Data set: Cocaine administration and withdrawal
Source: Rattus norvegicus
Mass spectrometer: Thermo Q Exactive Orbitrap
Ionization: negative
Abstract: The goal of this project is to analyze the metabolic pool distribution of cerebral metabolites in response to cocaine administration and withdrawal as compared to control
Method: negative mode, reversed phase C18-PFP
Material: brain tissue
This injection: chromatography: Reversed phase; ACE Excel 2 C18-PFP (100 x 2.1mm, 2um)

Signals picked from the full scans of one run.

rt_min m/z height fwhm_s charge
0.94 867.2 1.2e4 3 1
0.94 479.3 6.3e3 2 -
0.94 398.2 6.0e3 2 1
0.95 263.1 1.2e4 2 -
0.95 480.0 1.0e4 2 1
0.95 949.2 6.5e3 2 1
0.96 123.0 3.2e4 2 1
0.96 167.0 2.4e4 3 -
0.96 501.9 2.1e4 2 -
0.96 589.0 1.2e4 2 1
0.96 205.1 1.0e4 3 -
0.96 971.2 7.6e3 2 1
0.96 316.1 5.8e3 2 -
0.97 187.1 1.2e4 3 -
0.98 245.2 2.6e4 2 1
0.98 372.1 2.1e4 2 -
0.98 487.2 6.5e3 3 -
0.98 243.1 1.5e4 2 -
0.99 363.0 3.1e4 2 1
0.99 413.2 2.3e4 4 -
0.99 342.2 1.7e4 2 1
0.99 872.9 1.1e4 4 1
0.99 219.2 5.6e3 5 -
1.00 111.0 1.3e4 2 -
1.00 373.3 5.9e3 5 1
1.01 249.1 8.4e3 3 -
1.01 163.1 6.5e3 4 -
1.01 925.2 1.9e4 10 1
1.01 340.7 6.6e3 3 -
1.02 501.2 1.7e4 3 1
1.02 230.1 1.5e4 2 1
1.02 262.1 8.1e3 3 1
1.03 300.0 1.3e4 3 -
1.03 767.0 1.2e4 5 1
1.03 301.0 5.6e3 2 -
1.04 302.9 2.8e4 2 1
1.04 631.1 2.6e4 2 -
1.04 978.2 2.6e4 3 -
1.04 397.1 1.7e4 2 1
1.04 633.2 7.7e3 2 -
1.04 245.1 7.6e3 2 -
1.04 445.9 6.8e3 2 -
1.04 253.0 3.1e4 3 -
1.04 121.1 2.0e4 4 -
1.04 447.0 9.3e3 2 1
1.04 628.2 7.4e3 2 1
1.04 337.1 5.5e3 3 -
1.05 976.0 2.1e4 2 1
1.05 271.1 1.0e4 3 1
1.05 154.1 8.8e3 4 -
1.05 533.2 7.1e3 3 1
1.05 402.2 6.6e3 2 1
1.06 145.1 1.2e4 2 -
1.06 217.1 1.2e4 3 -
1.06 359.1 7.2e3 4 -
1.07 242.0 1.5e4 2 1
1.08 165.0 2.1e4 7 -
1.08 254.1 1.5e4 3 -
1.08 183.0 3.8e4 6 -
1.09 865.0 5.9e3 4 1
1.10 849.1 8.1e3 3 1
1.10 665.1 6.7e3 3 -
1.11 299.1 2.8e4 2 -
1.11 309.1 1.0e4 2 1
1.12 286.1 7.9e3 2 -
1.13 346.1 2.5e4 2 1
1.13 355.1 2.4e4 2 1
1.13 632.1 1.5e4 2 1
1.13 322.2 5.6e3 2 1
1.14 276.1 3.3e4 4 -
1.14 577.3 1.8e4 3 1
1.14 553.0 1.2e4 3 1
1.15 233.1 1.2e4 2 1
1.16 542.1 6.5e3 2 1
1.17 463.9 6.7e3 2 -
1.18 929.1 1.8e4 2 1
1.19 359.1 1.4e4 4 1
1.19 135.0 3.5e4 3 1
1.19 216.1 1.3e4 2 -
1.19 413.2 1.2e4 2 1
1.19 675.4 8.4e3 2 1
1.19 316.0 8.3e3 2 1
1.19 287.1 8.2e3 3 -
1.19 244.1 7.1e3 2 -
1.19 222.2 5.9e3 1 -
1.19 248.2 5.6e3 2 -
1.20 358.1 3.2e4 3 -
1.20 361.0 1.4e4 2 1
1.20 329.1 1.0e4 6 -
1.20 235.0 8.8e3 4 -
1.20 203.1 8.2e3 2 1
1.20 167.1 8.1e3 4 -
1.23 191.1 1.2e4 4 -
1.23 277.2 9.2e3 6 -
1.24 236.1 1.7e4 4 1
1.24 162.1 7.3e3 3 -
1.25 206.0 3.7e4 3 1
1.26 466.0 2.3e4 2 1
1.27 288.0 5.9e3 2 -
1.27 461.2 9.3e3 2 1
1.28 243.1 1.7e4 3 -
1.28 230.1 5.9e3 3 -
1.30 575.3 3.8e4 3 1
1.30 335.1 7.0e3 3 1
1.31 398.2 2.0e4 2 -
1.31 215.2 8.3e3 2 1
1.32 499.3 8.8e3 2 1
1.32 137.0 8.6e3 2 -
1.32 504.3 8.1e3 2 -
1.32 656.2 2.1e4 3 -
1.32 273.2 1.8e4 2 -
1.32 582.3 6.1e3 2 1
1.33 656.9 2.1e4 2 1
1.33 473.0 6.2e3 2 -
1.34 385.2 3.5e4 2 1
1.34 802.7 6.3e3 2 -
1.34 803.4 6.0e3 2 -
1.34 760.2 5.9e3 2 -
1.34 379.2 5.9e3 3 -
1.34 329.1 5.7e3 2 -
1.35 224.1 3.0e4 2 1
1.35 841.3 1.8e4 2 1
1.35 148.1 5.8e3 2 -
1.35 503.1 2.1e4 2 -
1.35 188.1 1.7e4 2 1
1.35 957.8 1.0e4 2 -
1.35 581.3 9.8e3 3 -
1.35 129.1 7.1e3 2 -
1.36 401.3 3.0e4 2 1
1.36 399.2 1.7e4 2 -
1.36 661.9 1.3e4 2 1
1.36 358.2 1.2e4 2 -
1.36 116.1 1.2e4 2 -
1.36 599.3 7.4e3 3 -
1.36 545.3 6.1e3 3 -
1.37 900.9 3.8e4 3 1
1.37 274.1 2.3e4 2 1
1.37 556.4 1.2e4 3 -
1.38 194.1 3.3e4 2 1
1.38 440.2 1.3e4 2 1
1.38 237.1 1.2e4 2 1
1.38 966.2 6.8e3 3 1
1.38 352.2 5.5e3 1 -
1.39 481.1 2.1e4 2 1
1.39 303.0 7.8e3 2 -
1.39 155.0 1.9e4 2 -
1.40 374.1 2.3e4 2 -
1.40 306.1 1.1e4 3 -
1.40 281.2 9.7e3 6 1
1.40 178.2 5.8e3 2 -
1.40 179.1 2.2e4 2 1
1.40 329.1 1.9e4 2 1
1.40 344.1 1.7e4 3 -
1.40 553.8 1.3e4 2 -
1.40 424.0 7.9e3 3 -
1.40 417.1 6.5e3 2 1
1.40 412.1 5.8e3 2 -
1.41 404.1 1.2e4 2 1
1.42 310.1 2.4e4 2 1
1.42 342.1 1.8e4 2 1
1.42 461.4 1.3e4 2 -
1.42 560.9 7.6e3 1 -
1.42 528.8 7.3e3 2 1
1.43 116.1 1.0e4 2 -
1.43 146.1 8.2e3 2 -
1.43 88.1 5.7e3 2 -
1.43 380.2 3.3e4 2 1
1.43 374.1 3.2e4 2 1
1.43 476.0 2.5e4 1 1
1.44 204.1 3.7e4 2 -
1.44 290.1 1.0e4 2 -
1.44 422.2 9.1e3 2 1
1.44 160.0 7.2e3 1 -
1.44 489.9 6.7e3 3 -
1.45 501.2 3.8e4 2 1
1.45 454.2 1.3e4 2 1
1.45 317.2 8.5e3 2 1
1.45 201.1 7.2e3 2 -
1.46 224.1 1.3e4 2 -
1.46 495.0 1.2e4 5 1
1.46 769.1 7.4e3 3 1
1.46 481.9 6.2e3 3 -
1.46 483.4 5.5e3 3 -
1.46 236.1 2.0e4 2 1
1.46 453.3 1.4e4 2 -
1.46 272.2 1.0e4 2 -
1.46 506.2 7.4e3 2 1
1.46 355.1 6.3e3 2 -
1.46 429.2 5.9e3 2 -
1.46 471.9 5.9e3 2 -
1.47 440.1 1.2e4 2 1
1.47 166.1 5.9e3 1 -
1.48 167.1 2.7e4 3 1
1.48 465.2 1.4e4 2 1
1.48 686.8 6.6e3 3 1
1.49 324.2 2.8e4 3 1
1.49 221.2 2.3e4 2 1
1.49 647.2 1.2e4 3 1
1.49 219.1 1.2e4 2 -
1.49 289.2 1.1e4 3 -
1.49 206.1 2.2e4 2 -
1.49 650.0 1.1e4 2 1
1.49 301.2 7.7e3 2 -
1.49 419.2 7.7e3 2 -
1.49 531.0 6.8e3 4 -
1.49 849.1 6.0e3 2 1
1.50 216.0 2.6e4 2 1
1.50 350.1 2.5e4 5 1
1.50 259.2 1.4e4 2 1
1.50 622.0 1.3e4 2 1
1.50 302.1 1.3e4 2 1
1.50 475.2 7.5e3 2 -
1.51 257.1 2.3e4 1 -
1.51 274.1 2.2e4 2 -
1.51 229.2 1.2e4 2 -
1.51 389.1 8.8e3 2 -
1.51 385.3 8.8e3 2 -
1.52 811.0 2.7e4 2 1
1.52 476.1 1.7e4 4 1
1.52 680.0 1.3e4 2 1
1.52 503.2 1.1e4 2 -
1.52 305.2 8.7e3 2 -
1.52 627.1 7.4e3 2 1
1.52 791.1 6.2e3 1 1
1.52 711.1 5.6e3 2 -
1.53 736.1 2.7e4 2 1
1.53 567.2 2.7e4 2 1
1.53 451.0 1.0e4 2 -
1.53 682.1 7.3e3 3 -
1.53 279.1 6.7e3 2 -
1.53 755.6 5.6e3 4 -
1.53 330.2 3.1e4 2 1
1.53 835.1 2.2e4 2 1
1.53 444.3 1.7e4 2 -
1.53 253.2 5.6e3 13 -
1.54 542.9 3.6e4 2 -
1.54 135.0 3.5e4 2 1
1.54 597.9 1.4e4 2 1
1.54 712.2 1.2e4 2 -
1.54 251.0 1.2e4 2 -
1.54 744.0 9.8e3 2 -
1.54 551.1 9.7e3 2 -
1.54 411.1 9.3e3 2 -
1.54 256.3 7.3e3 7 -
1.54 205.1 6.5e3 2 -
1.54 865.9 5.6e3 3 -
1.55 743.6 1.6e4 3 -
1.55 288.2 6.6e3 1 -
1.55 719.2 5.8e3 3 -
1.56 859.1 3.7e4 2 1
1.56 420.2 1.4e4 2 1
1.56 229.0 1.4e4 2 -
1.56 964.9 8.2e3 2 1
1.56 986.7 7.1e3 3 -
1.56 264.2 6.0e3 3 -
1.56 591.3 3.3e4 3 1
1.56 393.1 1.2e4 2 -
1.56 713.0 1.2e4 2 -
1.57 761.1 3.6e4 2 1
1.57 372.2 2.2e4 2 1
1.57 753.2 1.5e4 2 1
1.57 971.7 7.6e3 3 1
1.58 945.9 2.0e4 1 -
1.58 369.2 1.5e4 2 1
1.58 243.1 1.5e4 2 -
1.58 663.0 1.3e4 3 -
1.58 934.9 1.1e4 2 -
1.58 170.1 9.4e3 2 -
1.59 259.2 1.8e4 2 -
1.59 825.0 1.2e4 2 1
1.59 328.0 7.6e3 2 1
1.59 977.2 6.0e3 3 -
1.59 870.0 5.6e3 3 -
1.59 694.9 2.9e4 2 1
1.59 977.8 2.5e4 2 1
1.59 330.2 1.5e4 3 1
1.59 316.2 1.1e4 2 -
1.59 288.1 9.0e3 2 -
1.59 587.1 5.9e3 2 1
1.61 383.2 2.1e4 2 1
1.61 256.2 9.8e3 3 -
1.61 217.1 9.2e3 2 -
1.61 228.1 7.1e3 2 -
1.61 444.2 6.2e3 2 -
1.61 540.3 5.6e3 5 -
1.61 231.0 5.6e3 2 -
1.62 393.1 1.2e4 2 -
1.62 245.0 1.2e4 3 1
1.62 419.3 9.5e3 2 -
1.62 341.2 7.4e3 2 -
1.62 435.2 7.1e3 3 -
1.62 162.1 5.9e3 2 -
1.63 590.1 1.8e4 2 -
1.63 436.2 1.1e4 2 -
1.63 445.2 6.2e3 2 1
1.63 291.2 1.6e4 2 1
1.63 677.3 1.1e4 2 1
1.63 542.3 9.0e3 2 1
1.63 636.2 8.1e3 2 1
1.63 244.2 7.0e3 2 -
1.63 689.1 6.8e3 2 1
1.63 581.3 5.9e3 2 1
1.64 619.0 2.4e4 2 1
1.64 164.0 2.1e4 2 -
1.64 316.1 1.9e4 2 1
1.64 442.1 9.2e3 2 -
1.64 485.0 6.3e3 3 -
1.64 509.1 6.1e3 2 1
1.64 971.3 6.0e3 8 -
1.65 437.3 2.9e4 1 1
1.65 210.1 2.6e4 2 1
1.65 650.2 8.0e3 2 -
1.65 452.2 6.8e3 7 -
1.65 192.1 6.2e3 2 -
1.66 488.2 1.7e4 4 -
1.66 247.1 1.5e4 2 -
1.66 269.1 1.1e4 2 1
1.66 137.1 7.1e3 5 -
1.66 544.1 6.8e3 2 -
1.66 464.2 6.2e3 3 -
1.67 520.0 1.1e4 2 1
1.67 466.2 7.3e3 3 -
1.67 175.0 5.6e3 4 -
1.67 250.1 2.9e4 2 -
1.67 266.1 2.0e4 2 -
1.67 475.2 1.6e4 2 1
1.67 346.1 1.5e4 3 -
1.67 955.4 1.4e4 2 1
1.67 160.0 1.1e4 2 -
1.67 227.2 1.0e4 2 -
1.67 350.3 6.2e3 3 -
1.68 400.2 3.6e4 2 -
1.68 176.1 2.6e4 5 1
1.68 259.1 2.1e4 2 1
1.68 395.1 1.8e4 2 -
1.68 635.2 1.2e4 4 -
1.68 394.4 5.6e3 2 -
1.69 314.1 2.4e4 3 1
1.69 738.9 9.8e3 1 1
1.69 489.2 6.6e3 4 1
1.69 328.1 6.0e3 2 -
1.69 635.5 6.0e3 5 -
1.69 761.2 5.5e3 3 1
1.70 331.1 2.2e4 2 1
1.70 229.2 9.4e3 2 -
1.70 553.0 8.2e3 2 1
1.70 263.1 7.1e3 2 -
1.70 608.2 6.6e3 2 1
1.70 454.2 6.2e3 3 -
1.70 477.0 2.9e4 2 1
1.70 499.2 2.7e4 2 1
1.70 194.1 2.1e4 2 1
1.70 257.2 2.0e4 2 -
1.70 274.1 8.1e3 2 -
1.70 497.0 7.3e3 2 1
1.70 495.2 7.2e3 3 -
1.71 258.2 1.8e4 2 -
1.71 256.2 1.4e4 4 -
1.71 447.3 8.5e3 3 1
1.71 336.1 6.8e3 3 -
1.73 400.2 3.0e4 2 1
1.73 288.1 1.5e4 2 -
1.73 410.3 1.2e4 2 -
1.73 854.2 1.2e4 3 1
1.74 383.2 3.4e4 2 1
1.74 630.1 9.8e3 4 1
1.74 469.3 6.9e3 2 -
1.74 683.8 2.4e4 2 -
1.74 208.1 1.4e4 4 1
1.74 396.2 7.1e3 2 -
1.74 651.1 6.7e3 2 1
1.74 559.1 6.1e3 3 -
1.74 289.1 6.0e3 2 -
1.75 365.1 1.3e4 2 -
1.75 547.0 1.3e4 2 -
1.75 557.2 1.0e4 2 -
1.75 558.2 6.1e3 3 -
1.76 352.0 8.8e3 3 -
1.76 620.2 8.0e3 2 1
1.76 542.1 6.9e3 2 -
1.76 602.0 6.8e3 4 -
1.76 694.1 6.4e3 2 -
1.77 560.1 1.6e4 3 1
1.77 499.2 1.1e4 2 -
1.77 782.3 9.4e3 2 1
1.77 206.0 8.9e3 1 -
1.77 600.3 6.3e3 5 -
1.77 584.3 2.9e4 3 -
1.77 684.2 1.1e4 2 1
1.77 662.9 1.0e4 1 -
1.77 200.2 8.5e3 2 -
1.77 493.0 8.2e3 2 -
1.77 738.7 7.7e3 2 -
1.77 606.1 7.2e3 4 -
1.77 467.1 5.6e3 3 1
1.78 202.1 2.4e4 2 1
1.78 609.3 2.1e4 2 1
1.78 130.1 1.5e4 2 -
1.78 390.1 1.5e4 3 1
1.78 458.2 1.2e4 3 1
